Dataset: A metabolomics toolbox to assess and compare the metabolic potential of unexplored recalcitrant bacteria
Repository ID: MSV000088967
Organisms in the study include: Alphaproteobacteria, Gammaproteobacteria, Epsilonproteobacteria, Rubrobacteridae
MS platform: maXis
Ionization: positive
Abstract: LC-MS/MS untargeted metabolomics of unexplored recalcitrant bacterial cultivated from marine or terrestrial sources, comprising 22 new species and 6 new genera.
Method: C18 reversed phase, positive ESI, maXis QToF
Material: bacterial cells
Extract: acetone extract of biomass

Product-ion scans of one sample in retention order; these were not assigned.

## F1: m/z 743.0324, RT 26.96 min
Product m/z	743.029	310.282	309.280	284.268	283.264	265.964	226.953	71.086
rel. int.	14	14	79	21	100	12	11	8

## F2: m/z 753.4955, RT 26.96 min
Product m/z	753.497	393.210	310.284	309.280	265.254	97.101	95.086	83.086	69.070	67.055
rel. int.	45	4	18	100	3	4	4	3	4	4

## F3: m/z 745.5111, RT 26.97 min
Product m/z	745.509	310.284	309.280	284.267	283.264
rel. int.	100	1	2	1	4

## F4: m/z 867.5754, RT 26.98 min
Product m/z	867.575	746.009	745.510	309.281	255.032
rel. int.	100	2	5	3	5

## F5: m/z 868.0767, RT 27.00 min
Product m/z	868.076	745.506	255.031
rel. int.	100	2	8

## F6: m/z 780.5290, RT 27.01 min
Product m/z	780.531	747.016	746.513	746.012	745.509	309.280	265.963
rel. int.	100	5	18	33	30	6	5

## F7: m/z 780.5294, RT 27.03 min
Product m/z	780.530	747.011	746.512	746.010	745.507	309.279	265.962
rel. int.	100	2	6	11	12	5	2

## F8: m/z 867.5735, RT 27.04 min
Product m/z	867.574	255.032	254.024
rel. int.	100	16	4

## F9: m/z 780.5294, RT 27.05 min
Product m/z	780.529	778.554	746.512	746.011	745.508	310.284	309.279	265.963	129.988
rel. int.	100	1	1	3	2	1	5	1	1

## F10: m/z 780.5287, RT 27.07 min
Product m/z	780.529	778.549	746.008	745.506	310.283	309.279	265.963
rel. int.	100	1	1	1	1	6	1

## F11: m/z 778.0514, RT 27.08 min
Product m/z	778.053	745.505	310.284	309.280	265.964	69.070
rel. int.	20	6	21	100	8	10

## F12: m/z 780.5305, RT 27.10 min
Product m/z	780.529	778.553	310.283	309.280
rel. int.	100	1	2	6

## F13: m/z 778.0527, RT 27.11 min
Product m/z	778.052	310.284	309.280	69.070
rel. int.	16	18	100	4

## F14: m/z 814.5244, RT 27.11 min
Product m/z	782.536	782.033	781.534	781.032	780.530
rel. int.	5	15	51	92	100

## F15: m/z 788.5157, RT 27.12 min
Product m/z	788.518	758.517
rel. int.	100	5

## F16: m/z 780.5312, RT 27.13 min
Product m/z	780.530	778.553	778.051	310.283	309.280
rel. int.	100	1	1	2	8

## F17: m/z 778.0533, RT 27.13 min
Product m/z	778.053	310.283	309.280	243.120	95.086	83.086
rel. int.	15	21	100	4	5	5

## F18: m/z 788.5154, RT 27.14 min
Product m/z	788.516	758.515
rel. int.	100	5

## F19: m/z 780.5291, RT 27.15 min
Product m/z	780.530	778.549	310.283	309.280
rel. int.	100	1	2	6

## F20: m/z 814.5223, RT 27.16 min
Product m/z	782.534	782.034	781.534	781.032	780.530
rel. int.	4	17	46	88	100

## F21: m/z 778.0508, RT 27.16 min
Product m/z	778.054	311.288	310.283	309.280	271.153	95.086	83.086	81.070
rel. int.	13	4	28	100	4	5	4	5

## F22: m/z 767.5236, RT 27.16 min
Product m/z	767.522	309.279	226.952
rel. int.	100	3	3

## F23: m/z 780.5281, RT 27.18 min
Product m/z	780.531	778.555	310.283	309.280
rel. int.	100	1	1	6

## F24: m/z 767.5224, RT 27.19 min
Product m/z	767.522	309.280	226.952
rel. int.	100	4	3

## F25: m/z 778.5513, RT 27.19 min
Product m/z	778.553	353.307	310.283	309.280	243.122	129.987	95.085	81.070	69.070
rel. int.	9	3	22	100	3	3	3	5	5

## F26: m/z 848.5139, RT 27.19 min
Product m/z	782.538	782.032	781.532	781.031	780.530	265.962
rel. int.	4	18	42	100	97	5

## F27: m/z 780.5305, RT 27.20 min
Product m/z	780.530	310.284	309.280
rel. int.	100	2	6

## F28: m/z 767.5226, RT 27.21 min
Product m/z	767.522	309.279	283.264	226.951
rel. int.	100	3	2	1

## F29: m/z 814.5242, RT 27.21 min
Product m/z	782.534	782.034	781.533	781.032	780.530
rel. int.	4	18	44	90	100

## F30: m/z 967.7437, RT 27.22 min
Product m/z	967.743	781.533	781.030	780.530
rel. int.	100	5	11	15

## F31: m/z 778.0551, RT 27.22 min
Product m/z	778.053	776.511	776.009	775.509	310.283	309.280	271.152	226.952	97.102	95.086
rel. int.	15	4	6	7	22	100	4	5	4	5

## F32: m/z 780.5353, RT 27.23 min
Product m/z	780.530	778.555	310.284	309.280
rel. int.	100	1	2	6

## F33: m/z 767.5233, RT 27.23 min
Product m/z	767.523	309.279	283.263	226.953
rel. int.	100	3	2	1

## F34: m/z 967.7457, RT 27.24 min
Product m/z	967.744	781.033	780.531
rel. int.	100	9	10

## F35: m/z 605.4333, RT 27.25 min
Product m/z	605.432	265.963	226.952	129.989	90.977	85.998
rel. int.	100	19	8	6	6	4

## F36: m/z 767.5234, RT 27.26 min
Product m/z	767.521	765.547	309.280	283.263
rel. int.	100	1	2	3

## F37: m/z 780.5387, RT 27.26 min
Product m/z	780.531	778.052	310.282	309.280
rel. int.	100	1	1	6

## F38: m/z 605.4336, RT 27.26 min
Product m/z	605.432	265.963	226.951	129.989	90.977	85.998
rel. int.	100	17	6	3	3	3

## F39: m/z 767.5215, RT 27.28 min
Product m/z	767.522	765.545	309.279	283.265
rel. int.	100	1	2	3

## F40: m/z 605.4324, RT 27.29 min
Product m/z	605.431	265.963	226.952	129.988	90.977
rel. int.	100	15	4	3	2

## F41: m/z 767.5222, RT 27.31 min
Product m/z	767.522	765.548	309.279	283.264
rel. int.	100	1	2	3

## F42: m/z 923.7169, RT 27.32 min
Product m/z	923.717
rel. int.	100

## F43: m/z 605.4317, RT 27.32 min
Product m/z	605.432	265.964	226.951	129.988	90.977
rel. int.	100	10	6	4	3

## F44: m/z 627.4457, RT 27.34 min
Product m/z	627.445	626.439
rel. int.	100	2

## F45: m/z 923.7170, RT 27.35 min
Product m/z	923.716	890.086	889.583
rel. int.	100	2	2

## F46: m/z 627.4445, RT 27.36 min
Product m/z	627.445	226.952	218.920	216.923	158.965	90.977
rel. int.	100	3	1	1	1	2

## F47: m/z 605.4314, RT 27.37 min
Product m/z	605.431	265.963	226.952	90.977
rel. int.	100	1	3	3

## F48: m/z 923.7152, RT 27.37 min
Product m/z	923.716	890.089	446.888	430.916	362.927	226.952	158.965	90.977
rel. int.	100	3	3	3	3	11	6	15

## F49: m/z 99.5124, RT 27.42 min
Product m/z	98.008	97.010	96.009	88.004	87.004	81.937	78.999	77.999	72.937	57.935
rel. int.	18	39	19	42	100	20	18	35	39	18

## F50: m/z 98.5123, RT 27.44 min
Product m/z	97.010	96.010	88.004	87.004	82.997	81.937	78.999	77.999	72.937	55.934
rel. int.	20	20	35	100	13	17	12	42	35	9

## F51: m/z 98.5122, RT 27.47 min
Product m/z	97.010	96.010	88.004	87.004	82.997	81.937	77.999	72.937	68.993	55.934
rel. int.	10	13	14	100	13	21	35	37	6	8

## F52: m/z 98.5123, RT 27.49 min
Product m/z	97.010	96.010	88.004	87.004	82.997	81.937	77.999	72.937	68.993	55.934
rel. int.	8	18	11	100	15	16	43	26	5	5

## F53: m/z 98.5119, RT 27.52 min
Product m/z	97.010	96.010	88.004	87.004	82.996	81.937	78.999	77.999	72.937	68.993
rel. int.	6	21	8	100	19	13	5	46	26	5

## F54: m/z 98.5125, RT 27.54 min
Product m/z	97.010	96.010	88.005	87.004	82.997	81.937	77.999	72.937	68.993	55.934
rel. int.	7	20	9	100	22	23	40	46	5	6

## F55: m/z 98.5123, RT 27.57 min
Product m/z	96.010	88.005	87.004	86.007	82.997	81.937	77.999	72.937	68.993	55.934
rel. int.	19	10	100	4	19	15	51	32	8	4

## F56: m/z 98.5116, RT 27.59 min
Product m/z	97.010	96.010	88.004	87.004	82.997	81.937	77.999	72.937	68.994	55.934
rel. int.	4	16	8	100	20	12	43	24	5	5

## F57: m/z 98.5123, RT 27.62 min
Product m/z	97.010	96.010	88.005	87.004	82.996	81.937	77.999	72.937	68.993	55.934
rel. int.	7	15	6	100	16	20	39	38	6	8

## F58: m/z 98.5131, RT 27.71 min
Product m/z	97.010	96.010	87.004	86.006	82.996	81.937	77.999	72.937	68.993	55.934
rel. int.	6	20	100	6	14	23	46	38	7	9
